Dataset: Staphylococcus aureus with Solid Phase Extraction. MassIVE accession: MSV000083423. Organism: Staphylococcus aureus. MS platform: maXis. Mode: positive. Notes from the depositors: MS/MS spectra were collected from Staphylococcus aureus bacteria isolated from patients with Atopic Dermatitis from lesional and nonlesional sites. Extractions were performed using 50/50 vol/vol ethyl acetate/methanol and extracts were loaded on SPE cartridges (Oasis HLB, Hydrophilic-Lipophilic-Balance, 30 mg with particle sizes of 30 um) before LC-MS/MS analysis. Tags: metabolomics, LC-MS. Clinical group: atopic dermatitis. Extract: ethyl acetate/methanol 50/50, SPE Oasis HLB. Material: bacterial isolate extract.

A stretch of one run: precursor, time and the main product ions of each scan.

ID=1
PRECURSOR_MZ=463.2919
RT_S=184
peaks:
86.0735 / 357
86.0940 / 174
118.0838 / 263
129.1014 / 479
166.0662 / 155
173.1221 / 301
189.0970 / 202
197.1058 / 413
197.1315 / 296
200.1475 / 216
211.1069 / 188
215.1354 / 235
226.1146 / 1000
227.1236 / 399
229.1798 / 329
231.1706 / 399
243.1314 / 178
259.0854 / 202
306.7560 / 235
335.0910 / 408
339.2038 / 235
342.2412 / 310
385.2046 / 202
399.2113 / 207
422.2517 / 164
441.2633 / 352
453.2899 / 319
461.1969 / 620

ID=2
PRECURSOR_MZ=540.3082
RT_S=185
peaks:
98.0169 / 41
120.0610 / 116
173.1304 / 54
183.1509 / 78
198.1232 / 62
200.1395 / 110
201.0937 / 75
201.1251 / 116
209.0872 / 42
211.1448 / 95
215.1362 / 262
226.1242 / 110
228.1332 / 74
280.1719 / 42
280.2102 / 53
312.1791 / 48
323.1486 / 51
330.1981 / 139
340.1614 / 103
425.2485 / 72
427.1837 / 45
427.2535 / 1000
428.2604 / 175
429.2653 / 55
451.4929 / 62
453.2472 / 82
454.2343 / 42
488.2611 / 41

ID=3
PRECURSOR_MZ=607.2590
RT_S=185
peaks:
86.0829 / 102
147.0721 / 156
183.1509 / 102
226.1159 / 149
228.1260 / 87
234.1360 / 87
243.1451 / 141
248.1007 / 85
248.1243 / 203
266.1405 / 101
295.1394 / 99
297.1973 / 102
300.1057 / 85
326.2108 / 96
340.1622 / 121
377.2232 / 107
380.1815 / 87
408.1895 / 101
410.2250 / 99
431.1857 / 110
453.2384 / 98
458.2551 / 96
495.7711 / 141
530.1198 / 88
536.9504 / 91
555.3145 / 1000
556.3268 / 255
607.2610 / 650

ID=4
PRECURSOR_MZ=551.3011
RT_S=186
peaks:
86.0953 / 313
124.0720 / 363
173.0952 / 363
173.1249 / 475
195.1120 / 193
200.1381 / 402
201.0988 / 205
201.1238 / 456
209.9502 / 251
228.1336 / 618
255.1319 / 201
260.0939 / 286
276.0490 / 224
287.1844 / 251
302.1838 / 205
303.1205 / 247
304.1137 / 255
326.1996 / 1000
330.2051 / 278
330.9617 / 197
338.6833 / 297
340.1667 / 347
390.1996 / 193
427.2577 / 212
447.2316 / 490
514.3090 / 197
526.9867 / 274
534.2534 / 185

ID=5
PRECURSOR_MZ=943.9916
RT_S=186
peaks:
264.1055 / 84
319.0816 / 36
362.9553 / 83
364.1201 / 112
397.0199 / 33
429.1873 / 53
432.1517 / 93
465.1602 / 56
467.2653 / 33
482.1591 / 72
557.0367 / 48
558.2459 / 40
565.7088 / 81
605.9789 / 62
617.2393 / 81
622.0412 / 58
645.0182 / 98
663.0743 / 65
701.3593 / 37
703.3654 / 47
707.3017 / 50
773.9247 / 69
789.9636 / 62
818.2884 / 97
904.3937 / 55
907.4846 / 72
941.5350 / 73
943.9922 / 1000

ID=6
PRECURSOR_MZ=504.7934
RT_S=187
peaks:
105.0698 / 128
133.0613 / 233
166.0634 / 152
173.1303 / 169
184.1531 / 162
185.0952 / 179
197.1320 / 132
198.9342 / 182
207.1253 / 139
226.1173 / 189
230.0756 / 226
230.1145 / 1000
231.1149 / 240
244.0881 / 105
279.1814 / 230
308.1676 / 132
329.1794 / 128
340.1602 / 139
340.1925 / 169
350.1800 / 118
409.1168 / 112
423.9456 / 270
449.2628 / 328
453.2365 / 152
455.2361 / 166
468.1861 / 105
503.2217 / 196
503.2746 / 122

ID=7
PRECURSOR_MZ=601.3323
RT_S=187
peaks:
143.0886 / 199
147.0782 / 310
183.1489 / 332
184.1490 / 230
203.0841 / 128
211.1360 / 179
214.1176 / 153
248.1251 / 156
257.1339 / 116
277.1374 / 142
295.1759 / 145
300.1891 / 676
302.1929 / 114
303.0966 / 156
308.2066 / 244
312.1859 / 145
329.1726 / 116
344.9947 / 168
376.2181 / 153
399.1982 / 210
408.1916 / 153
428.2178 / 179
451.1272 / 122
516.2336 / 116
519.2589 / 122
520.2573 / 131
555.3090 / 284
601.3354 / 1000

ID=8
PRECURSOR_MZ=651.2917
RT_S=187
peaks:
96.9979 / 96
113.0739 / 99
120.0797 / 84
194.1247 / 79
196.1491 / 88
212.1358 / 145
215.0811 / 76
226.1190 / 194
230.1162 / 1000
231.1173 / 184
249.2274 / 102
255.1326 / 76
269.1660 / 110
292.1641 / 125
295.1790 / 76
311.2216 / 90
323.1738 / 113
335.1229 / 88
339.1943 / 93
341.1747 / 75
351.2171 / 91
392.2409 / 122
428.2255 / 91
462.1962 / 79
490.2622 / 81
529.2022 / 78
542.2807 / 76
651.2865 / 616

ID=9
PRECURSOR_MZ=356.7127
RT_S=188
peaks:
127.0886 / 158
148.1211 / 161
159.0679 / 139
161.0183 / 168
179.1288 / 187
183.1210 / 266
183.1433 / 146
184.1244 / 206
195.1302 / 180
212.1431 / 142
213.1528 / 190
216.1157 / 165
229.1548 / 1000
230.1633 / 139
240.1394 / 168
265.1215 / 114
269.1544 / 180
278.2460 / 209
294.1552 / 136
295.1458 / 73
305.0870 / 199
315.2043 / 130
325.1768 / 101
331.1823 / 190
340.2179 / 174

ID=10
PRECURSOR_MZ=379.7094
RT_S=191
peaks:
84.0402 / 179
102.0577 / 225
118.0869 / 1000
119.0914 / 133
120.0786 / 277
143.1130 / 158
169.1344 / 141
170.1048 / 170
171.1142 / 689
179.1554 / 239
183.0846 / 144
199.1066 / 308
217.1377 / 395
221.1083 / 144
227.1049 / 167
245.1315 / 547
268.1680 / 343
269.1657 / 133
293.0801 / 138
297.1524 / 133
326.1486 / 141
327.1817 / 138
331.2119 / 205
338.1736 / 150
342.1787 / 190
344.1819 / 398
374.1783 / 187
377.2529 / 147

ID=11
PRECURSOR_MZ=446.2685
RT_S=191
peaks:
99.0443 / 181
102.0453 / 148
166.0876 / 145
184.1497 / 148
211.1407 / 214
219.1349 / 122
226.0579 / 74
226.1239 / 225
229.1586 / 608
230.1779 / 92
243.1148 / 255
244.1610 / 145
323.1298 / 160
326.2050 / 1000
327.2162 / 187
331.1647 / 172
332.6854 / 208
340.1712 / 291
349.1883 / 86
357.9165 / 107
392.2182 / 125
412.2170 / 116
425.9782 / 77
426.3738 / 56
434.4998 / 89
435.2053 / 107
440.0622 / 68

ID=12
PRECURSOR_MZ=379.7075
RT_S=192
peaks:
95.0513 / 201
102.0570 / 541
110.0754 / 172
118.0840 / 604
120.0760 / 155
130.0520 / 145
143.1143 / 320
155.0711 / 152
164.9980 / 234
169.1332 / 139
171.1094 / 964
172.1123 / 162
173.1338 / 185
218.1377 / 178
227.1042 / 300
227.1336 / 102
229.1499 / 284
234.1197 / 185
245.1272 / 1000
248.1113 / 188
268.1735 / 218
273.0901 / 122
323.1632 / 185
326.1722 / 96
344.1701 / 244
345.1810 / 182
374.1688 / 135
377.2863 / 168
